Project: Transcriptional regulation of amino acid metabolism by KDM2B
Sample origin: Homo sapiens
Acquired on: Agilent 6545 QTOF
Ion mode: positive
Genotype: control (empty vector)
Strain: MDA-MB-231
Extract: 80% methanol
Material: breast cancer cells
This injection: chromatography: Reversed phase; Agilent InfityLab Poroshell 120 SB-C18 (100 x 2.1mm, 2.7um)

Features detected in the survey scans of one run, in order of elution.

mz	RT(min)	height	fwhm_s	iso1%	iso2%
189.1226	1.79	1.3e6	4	10	-
247.1281	1.79	1.2e6	3	12	-
322.1054	1.79	4.7e5	5	12	-
348.1395	1.79	3.9e5	4	-	-
444.0307	1.79	3.9e5	16	-	-
250.0368	1.79	3.9e5	8	-	-
529.9837	1.79	3.1e5	19	-	-
198.0963	1.79	2.6e5	17	-	-
255.0803	1.81	1.1e6	5	22	-
405.2079	1.81	1.1e6	4	16	-
139.0023	1.81	8.8e5	6	-	-
236.9972	1.81	6.9e5	6	-	-
407.0418	1.81	5.4e5	4	13	-
428.0348	1.81	4.5e5	24	-	-
366.0948	1.81	3.7e5	5	-	-
230.9890	1.81	3.6e5	5	-	-
349.1228	1.81	2.4e5	5	-	-
429.0233	1.81	2.3e5	3	-	-
276.9856	1.81	1.9e5	6	-	-
147.0284	1.82	9.9e5	5	-	-
160.1438	1.82	4.4e5	5	-	-
157.0128	1.82	4.2e5	6	-	-
291.9504	1.82	4.1e5	6	-	-
111.0076	1.82	3.7e5	5	-	-
224.6141	1.82	2.2e5	3	-	-
155.0810	1.83	6.7e5	4	-	-
292.9585	1.83	3.5e5	6	9	18
125.0706	1.83	2.6e5	3	-	-
208.0631	1.83	2.3e5	3	-	-
304.1129	1.84	4.8e5	5	12	-
137.0705	1.84	2.9e5	16	-	-
245.0757	1.84	2.7e5	5	-	-
509.0058	1.84	2.3e5	21	32	-
332.0744	1.84	1.7e5	4	-	-
267.0995	1.85	1.1e6	4	-	-
234.0966	1.85	6.4e5	6	-	-
187.1256	1.85	5.2e5	17	-	-
281.1157	1.85	1.9e5	3	-	-
248.1483	1.86	6.0e5	4	-	-
113.0595	1.86	1.8e5	17	-	-
297.0833	1.86	1.7e5	8	-	-
175.0893	1.88	1.1e6	29	10	-
436.1480	1.88	4.6e5	4	19	-
120.9807	1.88	3.8e5	17	-	-
422.0342	1.88	2.3e5	15	-	-
615.9705	1.88	1.9e5	12	-	-
523.0532	1.88	1.8e5	5	-	-
514.1063	1.88	1.7e5	6	19	-
523.9971	1.89	4.5e5	21	-	-
167.9711	1.89	3.1e5	6	-	-
162.9682	1.89	2.7e5	10	-	-
164.9841	1.90	1.4e6	32	-	-
134.0597	1.90	6.3e5	3	-	-
590.4764	1.90	5.5e5	4	46	10
154.0858	1.90	4.4e5	4	-	-
290.1338	1.90	3.3e5	5	-	-
180.0860	1.90	2.8e5	19	-	-
187.0073	1.90	2.6e5	12	-	-
209.0958	1.90	2.1e5	4	-	-
348.0687	1.90	2.0e5	6	-	-
327.0065	1.90	1.9e5	32	-	-
310.0945	1.91	7.6e5	6	12	-
278.5718	1.91	2.3e5	7	-	-
328.1052	1.92	1.2e6	6	13	-
202.1792	1.92	3.2e5	5	-	-
186.0577	1.92	2.6e5	4	-	-
107.0703	1.92	2.2e5	6	-	-
156.0762	1.93	1.4e6	4	-	-
199.1684	1.93	1.9e5	6	-	-
96.0422	1.94	5.3e5	5	-	-
256.0804	1.94	1.8e5	7	-	-
260.9919	1.96	8.8e5	7	-	-
129.1022	1.96	3.0e5	7	-	-
192.0320	1.96	2.5e5	7	-	-
556.1368	1.96	2.3e5	3	-	-
199.1796	1.96	2.2e5	39	-	-
229.9736	1.97	1.4e6	7	9	-
359.0157	1.97	7.7e5	5	20	-
797.2402	1.97	5.7e5	3	42	-
410.1161	1.97	5.6e5	3	18	-
232.0121	1.97	3.4e5	7	-	-
442.0521	1.97	3.1e5	3	-	-
360.1392	1.97	2.6e5	5	-	-
348.9871	1.97	2.4e5	5	-	-
358.0081	1.97	2.4e5	5	-	-
539.1591	1.97	2.1e5	3	-	-
390.0342	1.97	2.1e5	5	-	-
155.1061	1.97	1.9e5	38	-	-
313.0108	1.97	1.7e5	5	-	-
168.0052	1.98	4.8e5	3	-	-
274.9712	1.98	4.0e5	7	-	-
262.0000	1.98	3.9e5	7	-	-
404.0134	1.98	3.8e5	5	-	-
303.0557	1.98	3.5e5	6	-	-
343.0441	1.98	2.8e5	5	-	-
315.0108	1.98	2.0e5	3	-	-
246.0275	1.98	1.9e5	8	-	-
201.1228	1.98	1.8e5	12	-	-
187.1069	1.99	1.1e6	3	-	-
190.1068	1.99	1.0e6	3	-	-
121.0394	1.99	4.7e5	3	-	-
487.1156	1.99	3.5e5	5	-	-
172.1518	1.99	3.3e5	34	-	-
151.0750	1.99	2.3e5	56	-	-
139.0497	2.00	1.2e6	4	6	-
184.0575	2.00	9.0e5	3	-	-
158.0806	2.00	2.7e5	8	-	-
204.1335	2.01	4.3e5	3	-	-
208.0632	2.01	1.8e5	6	-	-
446.0833	2.02	1.2e6	9	19	-
440.0949	2.02	1.0e6	9	19	-
426.0965	2.02	7.3e5	9	16	-
181.0522	2.02	3.9e5	5	-	-
114.0662	2.02	3.8e5	18	-	-
173.0282	2.02	2.6e5	15	-	-
207.1333	2.02	1.9e5	3	-	-
341.0941	2.04	2.6e5	3	-	-
312.0672	2.04	2.5e5	4	-	-
437.1327	2.04	1.8e5	5	-	-
124.0390	2.04	1.8e5	14	-	-
319.1123	2.05	3.8e5	3	-	-
85.0287	2.06	2.4e5	7	-	-
251.1229	2.07	3.4e5	7	-	-
322.1055	2.07	3.2e5	3	-	-
178.0856	2.07	2.2e5	6	-	-
277.1385	2.07	1.8e5	7	-	-
334.0416	2.08	7.9e5	6	22	-
289.9949	2.08	5.6e5	6	-	-
667.0771	2.08	5.5e5	6	21	26
338.1002	2.08	4.8e5	5	-	-
288.9868	2.08	4.7e5	6	-	-
184.0728	2.08	3.7e5	10	-	-
326.0552	2.08	3.1e5	6	53	-
340.0792	2.08	2.8e5	5	-	-
420.5873	2.08	2.5e5	4	46	-
297.1078	2.08	2.4e5	5	-	-
417.0896	2.08	2.4e5	4	-	-
306.1291	2.08	1.9e5	5	-	-
298.0390	2.08	1.8e5	4	-	-
802.2217	2.08	1.8e5	3	-	-
324.0848	2.08	1.8e5	4	-	-
433.0530	2.08	1.8e5	4	-	-
635.1399	2.09	1.1e6	6	33	13
153.0401	2.09	4.9e5	4	-	-
429.1164	2.09	4.3e5	4	36	-
666.0679	2.09	3.8e5	6	-	-
639.6144	2.09	2.3e5	5	79	-
919.2331	2.09	2.0e5	4	68	-
364.1163	2.11	1.2e6	5	14	-
248.1484	2.11	3.0e5	5	-	-
335.0416	2.11	2.4e5	7	-	-
267.0583	2.11	2.4e5	3	-	-
587.0359	2.11	1.7e5	6	55	-
248.0306	2.12	3.9e5	6	-	-
266.0417	2.12	1.9e5	5	-	-
280.0575	2.12	1.8e5	6	-	-
408.1970	2.13	1.3e6	3	17	-
230.1854	2.13	6.3e5	6	-	-
199.1686	2.13	1.7e5	13	-	-
144.0651	2.14	7.0e5	16	-	-
175.9847	2.14	2.6e5	37	-	-
264.0707	2.14	2.1e5	5	-	-
210.0426	2.15	1.4e6	6	6	-
162.0755	2.15	1.3e6	5	-	-
104.1070	2.15	6.4e5	58	-	-
533.1219	2.15	3.8e5	4	22	-
192.0862	2.15	3.4e5	4	-	-
207.1333	2.15	2.5e5	5	-	-
540.2024	2.16	7.7e5	4	21	-
119.0854	2.16	3.8e5	32	-	-
276.0708	2.16	2.8e5	5	-	-
143.1063	2.16	1.8e5	21	-	-
267.1440	2.18	1.3e6	5	-	-
304.0650	2.18	1.1e6	6	12	-
437.1324	2.18	7.8e5	5	17	-
339.1027	2.18	4.2e5	6	14	-
158.1535	2.18	2.6e5	15	-	-
375.9947	2.18	2.6e5	5	14	25
258.0602	2.18	1.8e5	6	-	-
199.1796	2.18	1.7e5	5	-	-
665.1280	2.19	1.1e6	4	26	7
660.1704	2.19	5.8e5	4	29	-
367.1333	2.19	5.4e5	4	15	-
420.9920	2.19	4.1e5	6	35	-
360.0323	2.19	3.5e5	6	14	-
250.0369	2.19	3.1e5	12	-	-
286.0551	2.19	2.2e5	6	-	-
237.0899	2.19	2.0e5	4	-	-
301.0515	2.19	1.8e5	6	-	-
89.0713	2.20	2.8e5	4	-	-
265.1385	2.21	4.8e5	4	14	-
120.9807	2.21	4.4e5	13	-	-
277.0840	2.21	3.7e5	4	13	-
114.0661	2.21	3.5e5	7	-	-
295.0947	2.21	3.0e5	5	-	-
586.1529	2.21	2.8e5	10	24	-
205.1174	2.21	2.3e5	4	-	-
464.3719	2.21	1.8e5	12	31	-
162.9683	2.22	2.7e5	76	-	-
242.0626	2.22	2.6e5	4	-	-
350.1549	2.22	2.6e5	4	-	-
136.9527	2.23	5.0e5	63	-	-
194.1170	2.23	4.0e5	29	-	-
191.9713	2.23	2.8e5	15	-	-
185.1642	2.25	7.7e5	5	-	-
327.0791	2.25	6.5e5	5	12	-
114.0913	2.25	3.6e5	17	-	-
133.0791	2.26	9.5e5	41	-	-
503.1502	2.26	5.8e5	3	23	-
407.1096	2.26	3.5e5	3	-	-
423.1054	2.26	1.7e5	3	-	-
486.1714	2.27	1.3e6	4	23	-
269.1598	2.27	3.9e5	4	-	-
303.1839	2.27	3.5e5	8	-	-
241.1536	2.27	3.0e5	29	-	-
208.0630	2.27	2.2e5	9	-	-
221.0910	2.27	2.1e5	3	-	-
415.1388	2.27	1.7e5	3	-	-
313.0237	2.28	4.1e5	6	18	-
227.1380	2.28	3.6e5	6	16	-
342.0717	2.28	3.1e5	4	-	-
463.0777	2.28	2.4e5	5	-	-
226.0444	2.28	2.4e5	6	-	-
87.0808	2.28	2.1e5	44	-	-
371.1443	2.28	1.7e5	6	-	-
121.0647	2.29	7.4e5	5	-	-
462.0699	2.29	3.7e5	4	-	-
107.0491	2.29	3.4e5	5	-	-
689.0746	2.29	1.8e5	5	-	-
417.0725	2.29	1.8e5	4	-	-
296.0722	2.30	1.4e6	5	10	8
282.0050	2.30	1.1e6	6	10	20
220.0363	2.30	5.0e5	3	-	-
266.0326	2.30	4.4e5	6	-	-
189.1229	2.30	3.0e5	5	-	-
477.1460	2.30	2.9e5	4	-	-
318.0539	2.30	1.9e5	4	-	-
352.1164	2.31	5.3e5	5	18	-
366.1314	2.31	4.0e5	4	17	-
262.0369	2.31	3.7e5	6	-	-
247.1282	2.33	4.8e5	4	-	-
775.2099	2.34	5.2e5	5	33	14
313.1381	2.34	4.4e5	3	-	-
174.1273	2.34	2.6e5	14	-	-
177.1227	2.35	1.1e6	5	8	-
114.0549	2.35	6.4e5	5	-	-
360.0825	2.35	3.8e5	6	-	-
405.1423	2.35	3.1e5	4	26	-
154.0469	2.36	8.7e5	4	-	-
158.0809	2.36	2.8e5	4	-	-
259.0917	2.36	2.3e5	5	-	-
190.9994	2.40	2.4e5	5	-	-
323.0630	2.41	2.7e5	4	10	-
437.1327	2.43	2.2e5	5	11	-
233.1120	2.44	2.3e5	4	-	-
120.9807	2.46	4.6e5	82	-	-
90.9480	2.47	3.1e5	101	-	-
162.0756	2.47	2.0e5	3	-	-
89.0793	2.47	1.9e5	15	-	-
219.1334	2.49	5.1e5	4	-	-
156.0649	2.49	2.9e5	4	-	-
143.0811	2.50	1.2e6	9	-	-
247.1281	2.50	7.9e5	4	-	-
157.0968	2.50	6.5e5	7	-	-
102.9704	2.50	5.4e5	116	-	-
260.1598	2.50	4.1e5	6	-	-
323.0894	2.50	4.0e5	5	12	-
177.0419	2.50	3.5e5	7	-	-
149.0957	2.50	2.1e5	49	-	-
123.0551	2.51	1.4e6	23	-	-
125.0707	2.51	6.5e5	8	-	-
180.1014	2.51	5.4e5	5	-	-
237.0861	2.51	1.9e5	5	-	-
176.0370	2.53	9.0e5	6	-	-
220.0807	2.54	1.5e6	5	11	-
311.1227	2.54	4.9e5	4	-	-
317.1147	2.55	1.9e5	3	-	-
232.0258	2.56	8.6e5	7	13	18
351.1753	2.56	5.4e5	5	-	-
115.0753	2.56	4.9e5	8	-	-
285.1775	2.56	4.1e5	4	-	-
242.0626	2.56	2.0e5	6	-	-
448.2071	2.56	2.0e5	5	-	-
578.2952	2.56	2.0e5	4	48	-
432.2361	2.56	1.8e5	4	-	-
347.1479	2.56	1.7e5	6	-	-
362.1120	2.57	4.3e5	6	-	-
363.1207	2.57	4.0e5	4	-	-
277.0231	2.57	3.7e5	6	-	-
447.2006	2.57	3.1e5	4	-	-
199.1797	2.57	1.8e5	20	-	-
216.0537	2.58	2.9e5	6	-	-
148.9756	2.58	2.2e5	30	-	-
109.1012	2.58	1.7e5	61	-	-
177.1593	2.59	2.3e5	7	-	-
314.0904	2.59	2.2e5	6	-	-
323.1803	2.59	2.1e5	3	-	-
192.0858	2.61	5.9e5	6	-	-
254.1012	2.61	2.6e5	5	-	-
136.0614	2.62	4.7e5	93	-	-
191.1455	2.62	3.1e5	39	-	-
177.9553	2.63	5.4e5	118	-	-
193.9865	2.63	2.4e5	26	-	-
333.1646	2.63	2.1e5	3	-	-
233.1488	2.66	9.1e5	4	8	-
149.9606	2.66	7.7e5	102	-	-
202.0702	2.66	7.2e5	6	9	-
167.9711	2.66	4.5e5	92	-	-
84.9601	2.66	2.8e5	421	-	-
156.0649	2.66	1.7e5	6	-	-
247.1282	2.68	2.9e5	4	-	-
291.1173	2.69	1.8e5	6	-	-
89.0793	2.69	1.7e5	12	-	-
435.2072	2.70	2.4e5	5	-	-
95.0857	2.71	2.0e5	92	-	-
364.1162	2.72	2.4e5	6	-	-
263.0445	2.73	7.6e5	7	-	-
277.0236	2.73	3.7e5	7	-	-
447.2006	2.73	3.1e5	5	-	-
234.0263	2.73	2.4e5	5	-	-
402.0931	2.74	1.2e6	5	16	-
285.1774	2.74	2.4e5	4	-	-
362.1122	2.76	4.6e5	5	-	-
363.1205	2.76	3.9e5	5	-	-
448.2086	2.76	2.2e5	5	-	-
578.2951	2.76	1.8e5	5	-	-
347.1486	2.76	1.7e5	6	-	-
232.0257	2.77	9.4e5	8	6	-
254.1013	2.77	6.6e5	5	-	-
319.1124	2.77	4.8e5	6	-	-
169.1219	2.77	1.9e5	110	-	-
216.0536	2.78	2.5e5	8	-	-
177.1593	2.79	1.8e5	8	-	-
292.1019	2.79	1.7e5	6	-	-
107.0523	2.80	4.7e5	6	-	-
210.1958	2.80	2.0e5	8	-	-
223.9789	2.81	4.9e5	6	-	-
343.0926	2.81	2.3e5	6	32	-
178.9630	2.83	4.9e5	11	-	-
362.0852	2.84	4.5e5	4	12	-
159.9686	2.84	3.5e5	135	-	-
295.0948	2.85	5.4e5	4	-	-
288.0639	2.85	2.6e5	5	-	-
152.0563	2.88	1.1e6	5	-	-
191.1385	2.88	3.7e5	3	-	-
306.0803	2.88	1.7e5	4	-	-
204.1222	2.91	3.6e5	6	13	-
186.0754	2.91	2.3e5	6	-	-
291.0689	2.92	1.4e6	5	10	-
537.1669	2.92	1.2e6	4	23	4
333.5685	2.92	7.0e5	5	21	-
261.1438	2.92	6.9e5	4	15	-
559.1504	2.92	3.1e5	3	20	-
191.9714	2.92	2.9e5	100	-	-
369.0119	2.92	2.6e5	4	13	-
307.0426	2.92	2.2e5	5	-	-
313.0943	2.92	2.1e5	5	-	-
400.0305	2.92	2.0e5	5	20	-
131.0699	2.95	1.8e5	8	-	-
160.0751	2.97	7.6e5	4	-	-
177.1015	2.97	5.1e5	4	-	-
161.9807	2.99	2.5e5	15	-	-
235.6336	3.00	2.0e5	7	-	-
203.1383	3.01	5.7e5	4	-	-
296.1263	3.01	3.0e5	4	10	-
330.0588	3.01	2.9e5	4	-	-
335.0949	3.01	2.7e5	6	37	-
251.0685	3.02	1.2e6	5	10	5
221.0915	3.02	5.8e5	3	-	-
276.1435	3.02	4.8e5	17	-	-
175.9847	3.02	3.1e5	31	-	-
669.1850	3.02	1.8e5	6	21	-
295.1573	3.04	5.7e5	15	-	-
337.0803	3.04	2.2e5	5	-	-
176.0913	3.05	4.1e5	5	-	-
221.1486	3.07	1.0e6	4	9	-
144.0651	3.07	7.0e5	6	-	-
122.0962	3.07	3.9e5	20	-	-
375.1140	3.08	2.9e5	4	13	-
162.0580	3.08	2.8e5	4	-	-
151.0750	3.08	1.9e5	32	-	-
542.1640	3.11	1.9e5	7	21	-
239.1052	3.13	8.6e5	5	8	4
216.0294	3.13	8.3e5	5	-	-
148.0423	3.13	4.2e5	6	-	-
292.9645	3.14	2.4e5	5	-	-
189.1227	3.17	2.9e5	5	-	-
262.1644	3.18	2.4e5	8	-	-
152.0700	3.18	2.2e5	87	-	-
247.1281	3.18	1.9e5	4	-	-
666.1299	3.19	3.2e5	5	25	6
204.1226	3.19	2.7e5	3	12	-
198.2086	3.21	4.8e5	86	-	-
101.0599	3.21	3.1e5	434	-	-
188.1275	3.24	2.8e5	6	-	-
204.0862	3.25	7.5e5	5	-	-
144.0651	3.28	5.8e5	6	-	-
193.9865	3.28	2.0e5	26	-	-
187.0074	3.29	5.0e5	219	-	-
115.0389	3.29	2.9e5	4	-	-
